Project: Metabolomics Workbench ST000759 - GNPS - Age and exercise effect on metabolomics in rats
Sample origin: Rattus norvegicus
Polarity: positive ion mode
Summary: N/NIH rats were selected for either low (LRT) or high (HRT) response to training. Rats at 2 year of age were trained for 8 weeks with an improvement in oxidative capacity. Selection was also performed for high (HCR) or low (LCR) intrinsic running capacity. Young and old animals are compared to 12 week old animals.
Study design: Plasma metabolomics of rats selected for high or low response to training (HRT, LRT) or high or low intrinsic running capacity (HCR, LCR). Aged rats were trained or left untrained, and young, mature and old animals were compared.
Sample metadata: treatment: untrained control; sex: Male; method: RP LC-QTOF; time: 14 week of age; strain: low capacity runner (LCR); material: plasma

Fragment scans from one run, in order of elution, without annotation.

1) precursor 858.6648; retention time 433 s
Mz=184.072; height=10
Mz=675.528; height=5
Mz=799.520; height=7
Mz=800.614; height=100

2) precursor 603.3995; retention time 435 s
Mz=88.114; height=100
Mz=89.119; height=21
Mz=147.114; height=8
Mz=269.187; height=30
Mz=279.112; height=26
Mz=299.252; height=13
Mz=333.146; height=12
Mz=333.169; height=8
Mz=586.416; height=16
Mz=586.441; height=11

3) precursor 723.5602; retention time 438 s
Mz=580.535; height=28
Mz=581.540; height=22
Mz=582.544; height=100
Mz=723.561; height=84

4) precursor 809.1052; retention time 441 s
Mz=184.074; height=34
Mz=625.520; height=9
Mz=625.570; height=11
Mz=650.582; height=12
Mz=725.498; height=15
Mz=749.558; height=13
Mz=774.576; height=20
Mz=784.580; height=100
Mz=788.615; height=9
Mz=809.099; height=99

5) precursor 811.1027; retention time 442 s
Mz=146.982; height=8
Mz=184.073; height=100
Mz=605.551; height=16
Mz=627.528; height=53
Mz=628.533; height=11
Mz=751.523; height=58
Mz=752.531; height=18
Mz=774.584; height=5
Mz=788.617; height=22
Mz=811.101; height=41

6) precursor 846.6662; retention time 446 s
Mz=184.073; height=10
Mz=788.616; height=100
Mz=846.666; height=26

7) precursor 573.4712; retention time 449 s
Mz=59.063; height=20
Mz=205.077; height=2
Mz=285.245; height=2
Mz=299.255; height=3
Mz=300.261; height=3
Mz=313.276; height=3
Mz=314.277; height=2
Mz=355.301; height=1
Mz=538.492; height=13
Mz=573.464; height=100

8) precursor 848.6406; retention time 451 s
Mz=184.072; height=9
Mz=665.547; height=3
Mz=761.584; height=2
Mz=789.514; height=8
Mz=789.609; height=3
Mz=790.619; height=24
Mz=810.597; height=1
Mz=836.613; height=2
Mz=848.640; height=100

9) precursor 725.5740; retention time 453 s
Mz=59.063; height=19
Mz=335.125; height=19
Mz=542.496; height=10
Mz=552.332; height=18
Mz=553.336; height=16
Mz=609.399; height=37
Mz=652.409; height=19
Mz=665.463; height=100
Mz=666.471; height=19
Mz=708.474; height=10

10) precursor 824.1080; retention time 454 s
Mz=184.072; height=35
Mz=640.601; height=29
Mz=641.541; height=16
Mz=764.589; height=44
Mz=777.530; height=13
Mz=778.540; height=11
Mz=810.596; height=97
Mz=811.604; height=59
Mz=821.669; height=15
Mz=824.104; height=100

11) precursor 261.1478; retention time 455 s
Mz=88.113; height=59
Mz=98.976; height=100
Mz=139.999; height=95
Mz=141.037; height=57
Mz=158.996; height=30
Mz=159.031; height=30
Mz=160.033; height=42
Mz=178.058; height=40
Mz=200.975; height=34
Mz=244.133; height=66

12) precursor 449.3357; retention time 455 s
Mz=59.063; height=62
Mz=262.253; height=2
Mz=350.345; height=3
Mz=410.303; height=2
Mz=419.311; height=18
Mz=449.339; height=100
